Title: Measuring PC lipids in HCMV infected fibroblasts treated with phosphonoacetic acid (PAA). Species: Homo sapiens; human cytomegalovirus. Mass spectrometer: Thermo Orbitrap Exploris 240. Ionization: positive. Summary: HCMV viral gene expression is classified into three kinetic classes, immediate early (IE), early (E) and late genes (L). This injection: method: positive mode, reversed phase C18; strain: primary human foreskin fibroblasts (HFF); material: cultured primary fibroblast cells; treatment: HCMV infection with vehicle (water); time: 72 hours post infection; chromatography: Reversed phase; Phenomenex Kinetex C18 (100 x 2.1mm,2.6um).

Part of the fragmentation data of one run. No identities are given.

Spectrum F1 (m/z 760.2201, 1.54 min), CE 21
mass/charge = 149.045 250.199 281.051 299.061 300.062 301.059 357.068 361.026 417.037 431.089 505.107 546.612 548.607 760.221
Rel. Int. = 56 52 118 191 61 86 64 56 58 103 73 96 81 1000

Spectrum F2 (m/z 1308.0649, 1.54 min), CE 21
mass/charge = 214.087 606.568 664.526 666.523 668.521 722.482 724.484 778.446 780.444 782.441 784.438 786.433 958.309 1308.063
Rel. Int. = 30 53 84 73 39 36 39 75 232 386 302 70 32 1000

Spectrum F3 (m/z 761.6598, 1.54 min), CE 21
mass/charge = 124.898 282.053 299.062 303.055 341.894 430.089 506.106 589.141 624.748
Rel. Int. = 681 866 877 766 767 843 1000 814 681

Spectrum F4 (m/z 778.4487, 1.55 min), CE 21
mass/charge = 131.824 196.865 254.823 256.822 312.782 370.742 372.738 428.700 430.696 486.658 488.656 544.618 546.614 778.448
Rel. Int. = 55 66 210 125 126 145 144 200 257 59 156 65 162 1000

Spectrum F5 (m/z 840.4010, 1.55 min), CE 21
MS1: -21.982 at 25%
mass/charge = 107.137 121.112 252.724 430.699 432.693 435.777 490.654 563.585 780.445 782.441
Rel. Int. = 117 115 117 146 228 122 166 112 202 1000

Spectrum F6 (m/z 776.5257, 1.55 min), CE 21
mass/charge = 82.945 88.016 238.169 254.824 370.741 428.700 434.692 486.659 550.606 552.607 668.522 670.518 680.583 724.476
Rel. Int. = 336 331 350 585 578 918 356 320 357 311 932 1000 310 351

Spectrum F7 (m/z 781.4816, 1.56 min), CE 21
mass/charge = 82.945 203.086 254.825 256.821 258.818 372.738 374.735 430.695 432.693 490.653 548.610 608.566 726.479 728.475
Rel. Int. = 203 1000 267 448 269 429 334 421 399 366 197 263 380 594

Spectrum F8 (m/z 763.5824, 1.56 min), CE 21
mass/charge = 128.171 166.886 203.085 301.058 604.572
Rel. Int. = 152 146 1000 153 573

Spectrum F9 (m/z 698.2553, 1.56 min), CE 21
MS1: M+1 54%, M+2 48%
mass/charge = 132.117 149.045 217.271 221.084 225.043 239.050 239.095 295.103 296.276 369.122 372.878 629.361 698.252
Rel. Int. = 169 188 138 385 240 125 219 317 138 196 165 172 1000

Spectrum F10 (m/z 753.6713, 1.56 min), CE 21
mass/charge = 80.948 82.945 86.868 90.125 192.772 217.902 355.760 501.389
Rel. Int. = 1000 681 541 550 534 532 495 608

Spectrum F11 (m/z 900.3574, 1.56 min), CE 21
mass/charge = 101.934 173.054 203.086 428.699 432.694 434.806 497.107 542.480 548.611 550.607 567.630 782.441 784.438 889.117
Rel. Int. = 148 182 1000 199 172 153 181 172 226 237 150 597 626 182

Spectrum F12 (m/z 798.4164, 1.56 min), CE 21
mass/charge = 84.994 96.922 159.837 272.796 316.776 388.712 390.708 444.935 446.671 448.666 594.721 719.055 723.168 798.416
Rel. Int. = 70 248 70 194 67 98 116 68 124 151 71 69 64 1000

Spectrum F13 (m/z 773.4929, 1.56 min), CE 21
mass/charge = 160.941 203.085 232.069 236.196 256.821 370.741 399.738 430.698 488.654 604.574 641.004 720.490
Rel. Int. = 121 816 130 161 172 198 133 198 274 167 134 1000

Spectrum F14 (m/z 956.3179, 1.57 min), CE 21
mass/charge = 256.822 432.691 488.657 546.613 548.611 590.043 606.567 664.527 743.734 759.296 780.222 780.445 782.441 956.321
Rel. Int. = 288 219 376 341 382 173 249 210 181 153 177 822 1000 731

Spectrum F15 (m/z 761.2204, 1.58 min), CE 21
mass/charge = 184.073 190.236 281.051 299.062 300.061 301.061 360.030 432.087 506.107 546.612 548.611 578.143 602.576 761.219
Rel. Int. = 221 75 80 164 83 90 111 106 73 112 165 76 75 1000

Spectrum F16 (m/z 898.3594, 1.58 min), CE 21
mass/charge = 102.951 103.867 200.233 254.824 334.869 548.610 780.444 782.442
Rel. Int. = 184 172 212 362 159 255 750 1000

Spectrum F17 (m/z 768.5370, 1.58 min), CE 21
mass/charge = 132.938 165.976 203.085 319.727 378.736 430.696 546.613 593.184 662.531 703.965 735.594
Rel. Int. = 249 241 451 259 267 518 418 239 1000 286 248

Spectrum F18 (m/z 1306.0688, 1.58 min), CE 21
mass/charge = 299.151 319.174 430.696 662.533 664.530 666.525 722.484 778.449 780.446 782.443 784.438 798.414 800.413 1306.068
Rel. Int. = 33 35 41 35 150 51 54 129 356 365 122 53 38 1000

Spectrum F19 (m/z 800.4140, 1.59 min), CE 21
mass/charge = 96.922 112.895 272.795 390.708 448.665 800.413
Rel. Int. = 197 60 73 82 129 1000

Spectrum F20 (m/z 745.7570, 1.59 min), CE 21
mass/charge = 109.845 162.006 351.348 461.089
Rel. Int. = 950 871 892 1000

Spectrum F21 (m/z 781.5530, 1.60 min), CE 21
mass/charge = 203.085 254.824 256.821 258.818 372.738 374.736 430.696 432.692 490.654 548.610 550.609 606.570 726.482 728.481
Rel. Int. = 510 999 1000 497 684 625 829 995 715 479 651 478 538 784

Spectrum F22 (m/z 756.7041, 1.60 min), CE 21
mass/charge = 93.959 118.136 203.085 291.970 383.722
Rel. Int. = 415 420 1000 434 520

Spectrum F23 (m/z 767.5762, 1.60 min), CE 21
mass/charge = 144.015 203.085 256.820 258.876 319.689 329.249 372.739 374.734 488.653 490.651 547.802 606.567 608.567 618.976
Rel. Int. = 157 393 273 190 154 165 254 208 286 282 173 1000 617 164

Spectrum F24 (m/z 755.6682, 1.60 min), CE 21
mass/charge = 152.832 203.086 215.789 340.135 413.410 488.655 545.280
Rel. Int. = 348 1000 373 384 396 430 410

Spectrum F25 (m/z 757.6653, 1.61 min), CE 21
mass/charge = 83.983 149.045 221.084 225.044 239.095 281.051 299.062 299.287 341.017 355.069 359.029 415.037 429.088 503.108
Rel. Int. = 105 244 256 133 304 490 1000 94 181 473 423 401 377 538

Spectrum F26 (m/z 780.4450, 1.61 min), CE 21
mass/charge = 254.824 256.821 314.779 370.740 372.737 428.700 430.697 432.693 488.657 490.652 546.613 548.610 664.526 780.445
Rel. Int. = 178 158 86 83 104 98 243 132 124 85 93 89 75 1000

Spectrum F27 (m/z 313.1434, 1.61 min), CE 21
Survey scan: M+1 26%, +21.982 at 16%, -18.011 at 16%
mass/charge = 80.948 166.929 174.075 196.865 270.839
Rel. Int. = 1000 471 422 725 586

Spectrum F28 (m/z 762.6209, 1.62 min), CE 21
mass/charge = 80.948 98.087 111.152 158.041 236.830 401.194 481.297 548.610 657.427 705.777
Rel. Int. = 561 546 452 440 499 490 538 1000 518 454

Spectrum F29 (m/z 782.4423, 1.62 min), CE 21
mass/charge = 254.824 256.821 314.780 372.738 374.735 430.696 432.693 434.690 488.654 490.651 548.610 550.606 666.526 782.442
Rel. Int. = 68 215 94 113 64 104 150 79 87 117 84 70 70 1000

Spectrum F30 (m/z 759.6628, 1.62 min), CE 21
mass/charge = 149.045 203.085 221.085 281.052 299.062 300.062 341.018 355.069 356.070 359.029 415.039 416.037 429.089 504.106
Rel. Int. = 461 822 289 388 1000 483 198 259 277 376 235 351 270 299

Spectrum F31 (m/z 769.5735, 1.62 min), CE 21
mass/charge = 109.139 201.072 296.926 341.231 492.651 525.219 534.657 608.565 610.560 670.434
Rel. Int. = 296 257 237 256 379 268 267 1000 438 272

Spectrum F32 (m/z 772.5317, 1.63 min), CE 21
mass/charge = 90.026 158.152 159.943 232.858 239.095 351.651 430.697 432.693 513.495 548.610 550.607 594.409 664.528 666.524
Rel. Int. = 209 177 183 168 257 186 365 248 166 416 413 180 811 1000

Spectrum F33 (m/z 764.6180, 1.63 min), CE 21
mass/charge = 102.128 209.973 300.727 432.171 548.609 549.544 550.605 551.187 606.565 618.657 644.270
Rel. Int. = 545 455 451 424 767 455 1000 444 526 417 469

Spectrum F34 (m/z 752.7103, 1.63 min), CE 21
mass/charge = 80.948 85.866 94.129 145.070 314.968 358.343 395.085 403.831 420.749 679.889 682.505
Rel. Int. = 1000 583 562 625 608 537 590 662 585 663 594

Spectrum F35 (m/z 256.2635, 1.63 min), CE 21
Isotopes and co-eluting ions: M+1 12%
mass/charge = 80.948 82.945 88.076 119.835 138.906 140.903 169.828 194.009 196.865 198.862 256.263
Rel. Int. = 161 49 8 7 25 29 6 47 15 48 1000

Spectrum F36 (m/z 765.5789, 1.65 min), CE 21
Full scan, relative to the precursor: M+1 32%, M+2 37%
mass/charge = 82.876 172.191 203.085 235.998 345.370 373.317 432.268 443.076 463.258 604.572 606.568
Rel. Int. = 122 135 1000 113 117 144 126 136 111 281 237

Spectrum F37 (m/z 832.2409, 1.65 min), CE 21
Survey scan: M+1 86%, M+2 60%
mass/charge = 221.085 225.043 239.095 281.051 295.104 299.062 355.070 359.028 372.100 415.037 444.895 691.999 727.653 832.240
Rel. Int. = 130 51 86 82 48 127 490 57 54 107 46 44 46 1000

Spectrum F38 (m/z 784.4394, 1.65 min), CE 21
mass/charge = 254.823 256.822 258.819 316.775 372.740 374.735 430.695 432.694 434.691 490.651 548.611 550.608 678.503 784.439
Rel. Int. = 60 108 107 64 58 95 87 132 110 82 101 124 64 1000

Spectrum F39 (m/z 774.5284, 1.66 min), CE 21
mass/charge = 136.146 434.692 496.020 524.518 548.611 666.526 668.521 674.210 722.487
Rel. Int. = 441 745 377 360 446 1000 819 468 537

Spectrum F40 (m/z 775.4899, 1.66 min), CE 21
mass/charge = 93.132 203.085 254.823 256.821 348.963 462.033 488.653 490.653 520.152 606.572 636.247 722.484
Rel. Int. = 153 1000 334 242 173 173 258 243 191 249 183 950

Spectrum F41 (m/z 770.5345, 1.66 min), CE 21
mass/charge = 142.846 191.970 262.119 327.672 432.691 546.620 548.615 664.532
Rel. Int. = 384 418 466 533 496 428 472 1000

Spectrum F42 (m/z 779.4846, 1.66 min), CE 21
mass/charge = 95.910 203.085 254.824 256.822 330.233 372.738 394.114 430.696 492.650 515.618 620.546 721.273 724.482 726.480
Rel. Int. = 162 1000 170 215 172 213 139 258 217 151 153 162 179 686

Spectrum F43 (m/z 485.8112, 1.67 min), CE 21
mass/charge = 54.998 67.090 295.990 308.016 363.789 411.935 452.982 453.787 465.989 471.793
Rel. Int. = 427 427 622 537 751 428 979 569 427 1000

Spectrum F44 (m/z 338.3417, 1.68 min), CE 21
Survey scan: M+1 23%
mass/charge = 63.013 319.942 329.282 338.342
Rel. Int. = 87 125 91 1000

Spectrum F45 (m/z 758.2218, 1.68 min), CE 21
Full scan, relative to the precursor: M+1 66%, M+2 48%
mass/charge = 149.045 221.085 225.043 239.095 281.051 299.062 341.018 344.976 355.069 359.029 415.037 429.088 503.107 758.222
Rel. Int. = 61 62 74 62 107 278 67 39 101 166 150 113 138 1000

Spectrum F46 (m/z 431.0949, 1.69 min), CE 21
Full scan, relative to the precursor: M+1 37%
mass/charge = 80.948 98.984 181.065 196.865 198.863 208.953 254.824 256.821 257.094 273.092 274.099 314.779 320.921 431.095
Rel. Int. = 94 44 43 20 21 19 30 43 19 39 222 27 26 1000

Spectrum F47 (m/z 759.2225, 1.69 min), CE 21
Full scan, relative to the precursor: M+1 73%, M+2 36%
mass/charge = 149.045 221.085 281.051 299.062 300.062 341.018 356.071 359.028 415.035 416.037 429.087 430.088 504.108 759.222
Rel. Int. = 61 57 129 217 82 61 78 116 62 94 79 97 88 1000

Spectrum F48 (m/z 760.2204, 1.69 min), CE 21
mass/charge = 149.045 281.052 299.061 300.062 301.060 355.069 357.066 417.035 429.090 431.084 505.105 625.021 736.724 760.220
Rel. Int. = 52 94 162 78 68 47 40 52 48 41 53 47 37 1000

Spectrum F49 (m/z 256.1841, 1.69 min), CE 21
mass/charge = 53.939 80.948 82.945 138.907 140.904 194.009 196.865 198.862 203.086 256.184
Rel. Int. = 14 277 101 30 44 120 35 70 98 1000

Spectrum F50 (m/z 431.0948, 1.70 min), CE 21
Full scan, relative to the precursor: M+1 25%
mass/charge = 54.005 63.033 80.948 82.945 98.984 133.086 144.882 198.863 218.131 256.822 274.097 275.102 376.668
Rel. Int. = 324 278 961 513 634 338 292 851 281 381 296 1000 293

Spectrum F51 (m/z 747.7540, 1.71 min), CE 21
mass/charge = 156.078 224.285 225.135 226.285 229.175 229.288 232.843 235.188 550.484 674.028 680.504 695.854 713.344
Rel. Int. = 872 759 978 833 803 842 745 1000 829 902 840 860 957

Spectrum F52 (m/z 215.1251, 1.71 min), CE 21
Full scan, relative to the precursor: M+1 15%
mass/charge = 177.055 183.015 201.024 203.021 215.126
Rel. Int. = 25 26 115 129 1000

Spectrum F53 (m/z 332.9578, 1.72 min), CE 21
mass/charge = 246.976 258.975 260.991 272.992 276.986 291.002 294.997 309.013 318.943 332.958
Rel. Int. = 67 33 98 39 547 1000 36 82 36 375

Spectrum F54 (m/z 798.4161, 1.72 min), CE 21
mass/charge = 96.922 98.919 270.799 272.794 388.713 390.709 437.865 446.670 448.668 508.618 511.910 564.584 641.538 798.415
Rel. Int. = 255 66 77 96 96 69 65 157 128 62 67 122 66 1000

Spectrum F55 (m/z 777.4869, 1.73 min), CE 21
mass/charge = 84.109 127.055 147.125 167.882 216.079 254.825 373.433 432.696 724.485 758.879
Rel. Int. = 190 170 197 185 172 195 185 212 1000 174

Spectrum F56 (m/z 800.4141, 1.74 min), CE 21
mass/charge = 96.922 98.919 128.917 140.046 272.795 372.270 390.709 448.666 464.080 800.412
Rel. Int. = 178 123 87 69 83 67 121 116 73 1000

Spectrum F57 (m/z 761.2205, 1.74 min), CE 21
mass/charge = 83.034 99.021 149.045 168.102 300.063 301.060 548.611 761.219
Rel. Int. = 61 62 62 63 74 100 96 1000

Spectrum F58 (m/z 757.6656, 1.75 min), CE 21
mass/charge = 149.045 167.056 221.084 225.043 239.095 281.051 285.009 299.061 341.019 355.070 359.029 415.037 429.090 503.106
Rel. Int. = 272 154 323 174 158 511 136 1000 174 549 479 426 433 339

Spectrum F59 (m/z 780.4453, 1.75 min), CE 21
mass/charge = 254.824 256.821 314.780 372.739 374.736 428.699 430.696 432.695 488.653 490.654 546.613 548.613 664.528 780.445
Rel. Int. = 198 188 92 172 69 151 150 135 180 189 145 160 76 1000

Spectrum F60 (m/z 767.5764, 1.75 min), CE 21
mass/charge = 139.975 203.085 265.817 354.063 444.500 450.731 490.652 606.570 608.565 686.848
Rel. Int. = 121 1000 119 120 133 123 138 267 204 134

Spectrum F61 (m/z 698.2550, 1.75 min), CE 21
mass/charge = 99.002 171.164 185.165 203.085 221.084 225.043 239.095 295.103 299.028 299.063 369.120 382.341 477.758 698.256
Rel. Int. = 167 184 170 1000 463 310 476 477 183 261 324 169 183 842

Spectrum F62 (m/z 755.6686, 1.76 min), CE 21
mass/charge = 90.861 92.861 187.238 191.809 284.828 340.758 436.376 462.237 640.520
Rel. Int. = 886 777 800 796 812 789 830 883 1000

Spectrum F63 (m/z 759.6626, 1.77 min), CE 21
mass/charge = 149.045 281.051 282.053 299.061 300.062 355.069 356.071 359.028 360.029 415.036 416.036 429.087 430.087 504.107
Rel. Int. = 316 510 280 1000 481 532 421 438 348 282 456 374 354 384

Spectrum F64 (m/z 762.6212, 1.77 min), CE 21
mass/charge = 201.198 222.022 256.273 430.091 432.695 548.610 625.022 654.301
Rel. Int. = 616 551 555 612 681 1000 644 686

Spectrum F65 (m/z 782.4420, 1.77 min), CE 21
mass/charge = 196.865 254.823 256.821 258.818 372.738 374.735 430.695 432.694 488.654 490.654 548.609 550.606 666.524 782.442
Rel. Int. = 71 59 153 104 72 70 126 136 71 95 66 57 57 1000

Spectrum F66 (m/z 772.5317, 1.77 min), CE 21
mass/charge = 122.095 193.797 201.935 369.120 430.697 444.467 548.612 556.575 640.963 658.747 661.364 664.526 666.525 700.629
Rel. Int. = 418 348 367 348 422 314 343 350 363 344 381 790 1000 410

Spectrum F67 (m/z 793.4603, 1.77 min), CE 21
mass/charge = 96.922 128.078 203.085 288.010 332.794 728.414 740.457
Rel. Int. = 135 108 1000 112 116 114 361

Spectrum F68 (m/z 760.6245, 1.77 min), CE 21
mass/charge = 149.045 203.085 221.084 281.052 299.061 300.062 301.060 355.072 357.068 359.028 417.034 430.090 431.085 505.103
Rel. Int. = 426 1000 289 435 767 315 359 340 322 402 337 262 253 394

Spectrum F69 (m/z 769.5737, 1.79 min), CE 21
mass/charge = 152.854 165.068 307.733 310.165 608.562 610.557 729.455
Rel. Int. = 557 489 529 552 1000 891 516

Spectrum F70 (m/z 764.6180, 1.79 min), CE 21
mass/charge = 133.155 242.280 308.377 548.610 579.512
Rel. Int. = 640 589 620 1000 720

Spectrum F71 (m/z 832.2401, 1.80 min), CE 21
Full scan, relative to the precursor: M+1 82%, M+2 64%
mass/charge = 112.896 149.045 203.085 221.084 239.095 264.258 273.865 281.052 299.062 355.070 359.028 415.037 429.089 832.239
Rel. Int. = 47 60 208 98 104 43 41 98 146 460 90 97 65 1000

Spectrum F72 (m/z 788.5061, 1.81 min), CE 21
mass/charge = 96.922 233.245 371.444 436.687 469.889 678.431 682.498
Rel. Int. = 994 660 538 655 499 568 1000

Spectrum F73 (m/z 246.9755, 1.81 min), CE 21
mass/charge = 137.902 181.947 227.277 233.031
Rel. Int. = 151 152 152 1000

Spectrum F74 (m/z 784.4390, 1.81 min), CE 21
mass/charge = 91.961 254.823 256.820 258.818 318.775 374.735 432.692 434.690 490.653 550.606 608.563 666.529 678.507 784.439
Rel. Int. = 83 83 201 112 72 119 199 197 90 118 83 73 79 1000

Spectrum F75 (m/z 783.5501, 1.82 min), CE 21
mass/charge = 112.875 200.860 203.086 222.896 366.916 548.607 550.609
Rel. Int. = 154 171 1000 134 158 219 177

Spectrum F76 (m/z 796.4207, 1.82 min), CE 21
mass/charge = 96.922 203.085 304.741 388.713 446.671 448.666 462.488 511.718 564.798 602.782 718.343 796.421
Rel. Int. = 339 739 114 172 175 147 127 118 123 121 135 1000

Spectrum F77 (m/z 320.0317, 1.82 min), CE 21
mass/charge = 126.067 133.935 174.163 203.085 219.192 275.007 276.007 277.986 288.008 305.018 306.018 307.018 320.034
Rel. Int. = 36 34 38 252 41 53 410 72 117 136 950 42 1000

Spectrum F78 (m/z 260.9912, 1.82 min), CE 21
mass/charge = 62.021 70.994 82.945 200.859 203.085 247.048
Rel. Int. = 152 169 426 188 1000 280

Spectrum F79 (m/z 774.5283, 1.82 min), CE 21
mass/charge = 92.048 161.918 176.906 226.003 357.263 518.566 666.529 668.521
Rel. Int. = 422 365 391 403 399 396 497 1000

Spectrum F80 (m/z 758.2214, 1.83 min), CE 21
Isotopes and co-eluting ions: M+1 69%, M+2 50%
mass/charge = 149.045 167.056 221.084 225.043 239.094 281.052 299.062 341.018 355.070 359.029 415.037 429.090 503.108 758.222
Rel. Int. = 65 36 63 51 43 73 286 61 99 138 109 86 113 1000

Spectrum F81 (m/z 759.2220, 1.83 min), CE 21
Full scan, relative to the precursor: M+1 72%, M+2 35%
mass/charge = 149.045 281.051 282.052 299.062 300.062 355.070 356.072 359.029 360.029 415.036 416.037 430.090 504.108 759.222
Rel. Int. = 85 69 99 221 99 72 59 110 95 91 84 69 120 1000

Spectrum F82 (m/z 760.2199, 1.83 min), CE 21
mass/charge = 149.045 221.085 239.094 281.051 283.048 299.062 301.060 355.068 359.029 361.027 417.033 431.086 505.105 760.220
Rel. Int. = 64 53 61 110 71 161 71 72 83 65 57 77 73 1000

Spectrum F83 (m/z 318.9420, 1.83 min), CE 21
mass/charge = 256.996 275.007 276.986 287.007 291.001 305.017 318.942
Rel. Int. = 67 437 79 61 39 1000 78

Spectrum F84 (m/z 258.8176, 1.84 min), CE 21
mass/charge = 80.948 82.945 129.018 140.904 197.030 198.862 200.859 203.085 215.040 217.020 227.040 231.035 245.051 258.818
Rel. Int. = 287 242 50 83 58 97 118 316 201 71 128 102 1000 98

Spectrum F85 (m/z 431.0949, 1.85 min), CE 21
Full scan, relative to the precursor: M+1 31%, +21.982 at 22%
mass/charge = 80.948 98.984 181.065 196.865 203.085 254.824 256.821 257.096 273.091 274.099 286.707 320.920 409.257 431.094
Rel. Int. = 85 41 30 19 102 24 24 25 40 233 16 20 18 1000

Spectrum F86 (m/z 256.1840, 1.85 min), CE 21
mass/charge = 57.070 74.876 80.948 82.945 138.906 140.904 194.009 198.862 203.086 243.017 256.184
Rel. Int. = 22 16 300 83 41 41 154 78 102 20 1000

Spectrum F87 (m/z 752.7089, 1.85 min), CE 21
mass/charge = 140.146 174.086 252.805 325.343 611.542 681.764
Rel. Int. = 805 874 830 833 1000 948

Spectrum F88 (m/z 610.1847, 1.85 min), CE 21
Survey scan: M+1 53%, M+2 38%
mass/charge = 89.955 203.086 221.084 239.095 281.051 299.062 318.140 355.070 470.661 610.185
Rel. Int. = 68 445 122 163 120 107 75 778 75 1000

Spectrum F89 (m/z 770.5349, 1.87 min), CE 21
mass/charge = 83.094 88.112 137.878 308.029 461.272 662.537 664.528 679.261 690.711
Rel. Int. = 251 336 319 293 264 543 1000 291 294

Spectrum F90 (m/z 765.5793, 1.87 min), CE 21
mass/charge = 102.128 105.070 126.952 229.992 454.683 511.729 597.250
Rel. Int. = 1000 804 719 829 836 992 835

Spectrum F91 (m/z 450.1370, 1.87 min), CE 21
mass/charge = 60.081 67.002 180.004 203.086 339.068 450.135
Rel. Int. = 1000 153 132 765 192 310
